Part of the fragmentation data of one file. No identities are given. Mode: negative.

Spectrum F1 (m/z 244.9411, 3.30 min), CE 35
227.995;1000, 96.960;329, 124.991;262, 228.051;45, 179.882;21, 79.957;14, 180.882;12, 164.895;11

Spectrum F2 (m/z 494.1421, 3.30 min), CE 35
326.088;1000, 348.070;309, 396.787;249, 374.806;192, 327.091;134, 395.937;120, 318.909;118, 426.008;55, 380.007;42, 395.992;38, 447.994;34, 349.073;31, 448.026;25, 254.981;24, 358.841;22, 413.864;20, 414.983;19, 364.035;18

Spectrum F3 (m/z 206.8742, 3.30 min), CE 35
161.060;1000, 124.019;617, 145.944;365, 163.092;349, 98.034;311, 163.862;260, 125.885;180, 189.021;173, 161.865;146, 162.998;128, 164.087;125, 127.882;116, 126.039;83, 135.042;69, 142.923;67, 96.968;67, 101.950;66, 185.910;61

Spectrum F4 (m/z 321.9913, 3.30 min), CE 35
224.023;1000, 225.027;57, 232.874;56, 124.991;13, 303.055;12, 232.902;11, 242.850;10

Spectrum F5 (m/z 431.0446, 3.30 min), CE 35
341.048;1000, 311.038;456, 342.052;96, 312.041;62, 387.048;46, 319.066;36, 412.119;29, 362.902;20, 173.008;13, 386.992;13

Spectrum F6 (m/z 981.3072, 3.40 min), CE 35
602.193;1000, 760.214;652, 716.224;596, 852.261;161, 603.196;123, 761.217;110, 717.228;99, 631.171;30, 853.264;20, 644.203;16, 509.150;12

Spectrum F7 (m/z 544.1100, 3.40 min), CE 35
446.141;1000, 447.144;143, 445.972;26, 381.140;24, 467.018;15, 463.700;12

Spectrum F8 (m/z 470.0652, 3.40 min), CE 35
356.032;1000, 372.793;633, 380.113;288, 372.973;276, 381.014;222, 371.795;218, 373.038;199, 373.172;157, 372.069;153, 258.065;149, 452.088;148, 426.012;134, 390.775;131, 389.770;122, 254.855;106, 348.069;96, 325.903;91, 370.791;87

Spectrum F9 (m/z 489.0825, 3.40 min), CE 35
409.010;1000, 348.070;487, 452.949;284, 161.986;233, 410.013;230, 450.953;146, 338.938;76, 276.937;74, 411.019;67, 370.052;67, 236.942;60, 426.967;57, 326.088;50, 337.903;47, 222.927;46, 453.952;45, 445.009;28, 364.035;27

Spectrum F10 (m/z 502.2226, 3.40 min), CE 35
387.148;1000, 369.135;549, 484.209;386, 271.126;203, 388.151;113, 381.951;109, 370.139;79, 483.899;70, 227.096;57, 485.213;45, 485.003;42, 466.991;29, 483.996;25, 404.763;23, 325.106;21, 272.129;21, 216.926;18, 405.125;16

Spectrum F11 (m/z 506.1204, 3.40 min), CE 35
425.741;1000, 408.152;635, 386.759;522, 387.024;491, 423.745;390, 427.061;296, 385.777;288, 408.742;123, 408.053;108, 409.155;94, 417.034;89, 426.742;76, 409.023;76, 488.700;72, 384.761;67, 407.742;65, 247.838;63, 385.955;58

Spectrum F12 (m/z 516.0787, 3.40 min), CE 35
418.067;1000, 419.061;35, 419.041;33

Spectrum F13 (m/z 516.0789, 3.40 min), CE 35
418.076;1000, 418.979;151

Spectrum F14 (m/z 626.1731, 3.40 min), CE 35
326.088;1000, 483.984;689, 463.005;526, 462.003;410, 348.069;194, 464.001;171, 474.853;164, 412.852;117, 358.842;82, 327.091;74, 527.683;64, 260.873;63, 484.987;62, 300.072;62, 528.690;62, 260.023;50, 450.038;45, 310.939;42

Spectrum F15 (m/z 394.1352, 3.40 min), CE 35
111.018;1000, 173.024;808, 274.849;573, 265.068;134, 246.027;119, 168.042;116, 322.806;104, 273.852;102, 272.853;89, 376.111;87, 348.962;85, 303.801;83, 375.921;82, 281.998;70, 350.930;69, 376.031;62, 365.991;58, 278.106;58

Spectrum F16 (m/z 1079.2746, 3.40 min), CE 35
981.303;1000, 982.306;255, 602.193;12

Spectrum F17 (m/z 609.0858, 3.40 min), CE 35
511.116;1000, 510.722;513, 512.119;163, 511.717;90, 510.844;51, 529.707;22, 488.738;19, 509.718;16, 472.778;14, 444.083;12, 512.019;10

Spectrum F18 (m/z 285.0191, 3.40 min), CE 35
165.057;1000, 96.969;725, 248.871;76, 166.061;51, 241.037;37, 226.942;25, 186.874;20, 270.079;18, 225.909;13, 239.101;12

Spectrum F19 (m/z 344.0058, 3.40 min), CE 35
224.044;1000, 246.029;374, 243.979;105, 124.019;85, 225.048;67, 225.029;27, 246.875;24, 325.978;23, 254.881;20, 247.032;19, 264.857;15, 277.146;14, 299.968;11, 96.969;10

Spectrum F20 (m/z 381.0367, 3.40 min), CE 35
260.873;1000, 283.068;373, 282.005;340, 364.163;305, 362.997;269, 260.023;228, 217.989;184, 218.997;178, 301.093;169, 283.009;166, 362.016;154, 245.947;153, 171.946;145, 280.011;134, 363.019;132, 248.847;128, 204.981;125, 230.960;123

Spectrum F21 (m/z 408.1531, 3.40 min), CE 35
390.141;1000, 251.115;134, 391.145;126, 293.089;123, 232.874;96, 275.078;32, 238.891;31, 331.104;28, 310.975;27, 247.838;26, 294.848;23, 254.078;23, 390.932;23, 257.947;21, 281.972;21, 233.104;20, 391.012;17, 326.895;14

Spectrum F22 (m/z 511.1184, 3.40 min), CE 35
390.097;1000, 358.125;338, 340.114;227, 412.759;195, 390.771;190, 391.766;171, 392.112;152, 391.100;127, 493.106;117, 348.087;112, 372.086;97, 424.085;84, 389.769;75, 430.762;74, 374.805;39, 359.128;38, 341.117;27, 397.901;25

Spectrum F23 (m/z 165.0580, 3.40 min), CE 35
150.033;1000, 122.048;683, 136.054;345, 96.970;227, 140.060;134, 108.031;65, 147.059;45, 101.034;36, 137.057;34, 147.080;27, 124.052;23, 118.041;20, 126.043;19, 121.040;16, 71.021;13, 121.063;12, 136.946;12, 121.077;12

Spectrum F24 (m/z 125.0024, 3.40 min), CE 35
96.968;1000

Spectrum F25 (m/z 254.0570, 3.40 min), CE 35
124.017;1000, 236.044;29, 225.071;24, 125.001;20, 125.021;18, 210.004;15, 197.062;13, 209.075;11

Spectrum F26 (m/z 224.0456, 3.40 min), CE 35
123.944;1000

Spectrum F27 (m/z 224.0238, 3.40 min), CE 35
123.972;1000

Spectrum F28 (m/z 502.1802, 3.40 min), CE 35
387.115;1000, 369.105;580, 484.168;381, 271.104;205, 381.919;138, 388.118;101, 483.858;80, 370.108;78, 227.078;61, 485.171;45, 484.962;33, 466.952;27, 325.078;21, 405.089;20, 272.107;18, 216.909;17, 483.955;16, 376.801;16

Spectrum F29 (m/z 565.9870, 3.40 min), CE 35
216.909;1000, 446.141;325, 468.122;311, 468.751;190, 467.954;179, 446.036;167, 485.982;110, 466.756;56, 467.128;48, 468.061;47, 469.086;47, 467.755;45, 469.126;40, 447.145;38, 323.029;33, 326.088;32, 468.018;31, 468.958;29

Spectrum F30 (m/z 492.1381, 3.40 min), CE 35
326.088;1000, 327.091;119, 425.005;79, 446.026;45, 394.774;31, 325.926;28, 394.135;27, 348.070;23, 474.987;19, 410.013;16, 316.951;15, 175.024;13, 349.073;13, 388.912;12, 317.051;12

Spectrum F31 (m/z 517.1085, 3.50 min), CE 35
348.070;1000, 349.073;118, 418.983;65, 396.788;32

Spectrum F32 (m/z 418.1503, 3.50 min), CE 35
400.137;1000, 401.141;159, 285.100;103, 382.125;89, 243.085;36, 284.116;23, 303.112;19, 320.093;16, 155.061;15, 383.129;13, 294.137;11, 286.103;10

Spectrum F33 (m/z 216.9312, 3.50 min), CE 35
97.052;1000

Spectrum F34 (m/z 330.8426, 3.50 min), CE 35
232.841;1000, 312.797;541, 286.887;19, 97.040;13, 268.868;13

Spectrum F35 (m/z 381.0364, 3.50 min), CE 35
282.005;1000, 260.873;787, 283.068;657, 260.023;627, 232.874;525, 283.008;493, 261.027;320, 248.846;205, 364.162;173, 362.016;166, 283.999;152, 360.816;147, 280.011;135, 262.018;112, 242.067;110, 260.077;106, 204.981;102, 218.996;102

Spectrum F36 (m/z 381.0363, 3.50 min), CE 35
260.873;1000, 283.068;836, 171.946;779, 245.947;776, 230.960;658, 364.162;570, 282.005;542, 304.999;498, 260.023;400, 362.016;311, 212.949;296, 263.996;290, 217.989;254, 283.009;236, 280.011;234, 184.954;228, 218.997;213, 319.986;203

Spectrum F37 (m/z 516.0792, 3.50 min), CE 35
418.026;1000, 419.013;194, 417.297;12, 396.880;11

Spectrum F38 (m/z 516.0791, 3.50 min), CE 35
418.037;1000, 419.013;143, 400.051;10

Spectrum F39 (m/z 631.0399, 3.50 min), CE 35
462.002;1000, 463.005;99, 283.068;86, 281.935;56, 587.002;46, 479.790;29, 532.704;26, 282.005;21, 310.939;17, 468.018;17, 498.948;13, 534.157;12, 533.099;12, 588.004;11

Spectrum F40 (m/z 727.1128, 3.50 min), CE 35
629.143;1000, 630.146;191, 629.668;186, 628.653;25

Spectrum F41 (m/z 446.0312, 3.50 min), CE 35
325.010;1000, 293.039;505, 275.028;171, 356.906;165, 384.030;153, 327.026;147, 428.020;141, 402.040;102, 326.014;88, 358.999;84, 249.048;54, 294.042;36, 400.026;31, 263.010;30, 281.021;20, 362.060;18, 385.033;17, 350.042;17

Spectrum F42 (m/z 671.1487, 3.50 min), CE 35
573.179;1000, 574.182;170, 388.055;16, 574.060;12

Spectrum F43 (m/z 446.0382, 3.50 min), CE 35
326.088;1000, 401.982;148, 347.801;145, 327.090;122, 317.099;118, 428.130;114, 348.070;113, 257.077;95, 269.060;94, 175.024;76, 247.838;65, 415.088;56, 239.067;56, 182.028;52, 254.856;50, 357.992;49, 347.764;49, 377.796;47

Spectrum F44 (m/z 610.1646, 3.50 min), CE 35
283.068;1000, 260.873;187, 512.120;79, 433.918;69, 511.117;67, 284.072;61, 462.003;59, 342.876;55, 282.059;47, 477.974;46, 440.964;45, 589.945;40, 282.005;36, 513.115;26, 490.001;25, 512.721;24, 354.876;22, 468.020;21

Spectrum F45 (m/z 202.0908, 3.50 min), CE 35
142.063;1000, 140.084;516, 184.078;453, 160.076;373, 158.096;244, 116.082;83, 143.067;43, 183.130;33, 141.087;25, 185.082;22, 98.069;19, 161.079;17, 114.102;14, 159.100;11

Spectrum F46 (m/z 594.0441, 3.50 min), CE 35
548.036;1000, 462.002;367, 549.040;179, 463.006;47, 496.751;45, 418.888;36, 505.028;35, 424.999;25, 506.031;24, 268.833;20, 267.073;17, 443.858;17, 348.070;17, 576.920;15, 494.755;13, 326.088;12, 369.857;12, 531.893;12

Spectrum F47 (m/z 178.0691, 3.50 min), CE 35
133.990;1000

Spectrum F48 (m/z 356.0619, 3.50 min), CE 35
165.042;1000, 181.036;579, 309.962;63, 166.045;52, 191.002;34, 168.030;30, 180.030;25, 113.024;18, 276.099;18, 188.986;18, 175.024;15, 192.981;15, 327.975;14, 338.172;12, 179.057;12, 287.979;11, 258.849;10

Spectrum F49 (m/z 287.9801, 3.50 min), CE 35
96.960;1000, 270.828;67, 168.030;59, 250.952;52, 270.097;30, 241.954;21, 269.078;20, 251.954;15, 226.108;14, 98.024;14

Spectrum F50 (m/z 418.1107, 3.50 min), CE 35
400.099;1000, 401.102;142, 306.925;113, 382.089;90, 226.035;83, 285.072;35, 328.908;28, 271.056;17, 383.091;16, 243.061;13, 227.038;11

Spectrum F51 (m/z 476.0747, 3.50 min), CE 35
386.079;1000, 387.082;124, 245.036;22, 335.031;18, 320.107;15

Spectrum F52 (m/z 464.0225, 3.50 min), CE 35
402.022;1000, 420.032;636, 403.002;511, 359.015;329, 322.979;184, 376.042;173, 276.973;104, 305.952;79, 404.007;74, 260.996;72, 421.034;71, 365.099;54, 360.018;52, 325.990;43, 282.000;32, 188.035;28, 403.029;28, 374.026;26

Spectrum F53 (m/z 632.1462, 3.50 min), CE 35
283.068;1000, 463.005;326, 462.002;236, 464.001;100, 284.072;67, 534.158;38, 588.002;30, 585.984;24, 348.069;23, 290.088;18, 281.936;16, 282.005;16, 613.902;14, 326.088;13, 480.937;11

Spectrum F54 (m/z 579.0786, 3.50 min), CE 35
533.072;1000, 534.077;171, 410.040;60, 252.842;58, 462.002;48, 250.847;35, 348.070;27, 535.060;21, 480.787;20, 499.016;19, 481.971;19, 561.928;19, 415.984;18, 426.984;16, 500.011;14, 251.960;14, 481.725;14, 380.007;12

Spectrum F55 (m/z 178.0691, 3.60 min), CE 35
133.954;1000, 135.047;16, 135.034;15

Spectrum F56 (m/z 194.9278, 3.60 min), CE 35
96.892;1000, 150.053;18

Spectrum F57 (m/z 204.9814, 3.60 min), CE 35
141.016;1000, 124.038;873, 79.956;693, 99.009;530, 126.025;352, 80.967;273, 176.893;247, 113.022;205, 161.846;198, 187.020;183, 97.028;178, 124.010;135, 160.057;114, 125.041;112, 187.031;107, 125.870;94, 169.964;86, 96.958;78

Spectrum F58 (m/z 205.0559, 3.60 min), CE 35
125.001;1000, 186.980;373, 126.079;15, 125.935;11, 160.953;10

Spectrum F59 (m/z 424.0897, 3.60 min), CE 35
253.071;1000, 271.083;515, 225.074;95, 254.074;86, 303.059;61, 406.077;60, 272.087;39, 362.083;28, 209.077;25, 287.062;25, 305.074;23, 241.053;22, 296.117;12, 337.049;12, 226.077;11, 337.943;11

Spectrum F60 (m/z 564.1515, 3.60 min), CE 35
466.755;1000, 323.028;109, 465.758;69, 467.127;64, 466.182;64, 518.694;63, 434.214;58, 444.021;42, 236.866;32, 466.044;31, 342.166;30, 434.912;27, 384.761;26, 467.078;25, 216.909;25, 453.133;24

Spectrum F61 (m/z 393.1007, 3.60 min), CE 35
272.856;1000, 270.856;204, 320.809;153, 260.900;124, 362.846;121, 303.805;88, 273.855;71, 217.131;56, 273.020;40, 349.815;28, 312.845;28, 374.846;25, 350.043;24, 348.800;24, 324.963;21, 295.125;19

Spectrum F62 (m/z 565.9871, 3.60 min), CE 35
216.909;1000, 446.037;246, 547.986;75, 467.074;45, 485.982;42, 468.019;34, 447.041;32, 238.878;32, 446.141;28, 468.123;28, 326.088;27, 348.070;25, 467.955;19, 521.026;19, 548.037;16, 463.021;15, 238.891;15, 396.788;12

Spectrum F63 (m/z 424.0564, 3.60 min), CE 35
254.856;1000, 253.046;360, 271.057;212, 326.088;164, 406.890;112, 312.831;102, 406.742;85, 361.799;77, 344.926;58, 326.934;53, 282.005;51, 308.907;47, 260.873;44, 247.839;36, 232.874;35, 225.051;31, 362.769;27, 406.009;26

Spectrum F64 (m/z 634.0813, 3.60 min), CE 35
536.112;1000, 537.115;162, 502.738;18, 415.092;14, 536.702;10

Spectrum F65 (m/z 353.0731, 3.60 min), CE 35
165.041;1000, 166.045;47

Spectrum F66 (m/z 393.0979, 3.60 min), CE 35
272.853;1000, 270.853;167, 320.805;101, 260.897;91, 273.852;75, 303.801;59, 273.017;55, 312.842;53, 217.126;42, 295.121;37, 349.811;28, 304.043;25, 232.895;18, 366.049;14, 309.054;14

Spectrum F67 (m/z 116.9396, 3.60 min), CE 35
73.036;1000, 59.019;81, 99.018;30, 74.032;22, 98.033;11

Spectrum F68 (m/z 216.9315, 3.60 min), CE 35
96.981;1000

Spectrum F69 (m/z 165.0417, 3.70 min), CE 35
107.998;1000, 135.980;18, 136.088;17

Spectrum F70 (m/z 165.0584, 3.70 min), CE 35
108.051;1000, 97.038;35, 136.074;14, 136.104;11

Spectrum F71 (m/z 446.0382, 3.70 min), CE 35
326.088;1000, 348.070;244, 327.091;110, 269.060;106, 377.797;69, 175.024;66, 182.028;66, 400.011;53, 415.088;50, 283.068;47, 271.014;47, 270.005;44, 401.886;41, 294.976;38, 317.099;35, 401.983;33, 254.856;33, 387.025;33

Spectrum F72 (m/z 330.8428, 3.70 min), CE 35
232.873;1000, 312.793;493, 313.836;17

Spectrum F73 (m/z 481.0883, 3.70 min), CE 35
401.763;1000, 296.088;408, 346.071;392, 314.099;372, 348.087;258, 382.765;215, 360.837;172, 463.096;148, 360.815;147, 253.046;96, 383.762;91, 358.840;86, 360.087;83, 400.810;81, 328.060;66, 330.075;52, 382.818;50, 390.775;45

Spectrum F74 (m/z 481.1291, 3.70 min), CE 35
401.797;1000, 314.125;245, 296.113;239, 346.100;216, 348.116;159, 463.135;104, 382.798;103, 360.867;84, 253.066;78, 383.793;75, 360.846;69, 360.117;46, 330.104;44, 271.079;44, 328.088;35, 358.870;35, 463.098;31, 400.843;30
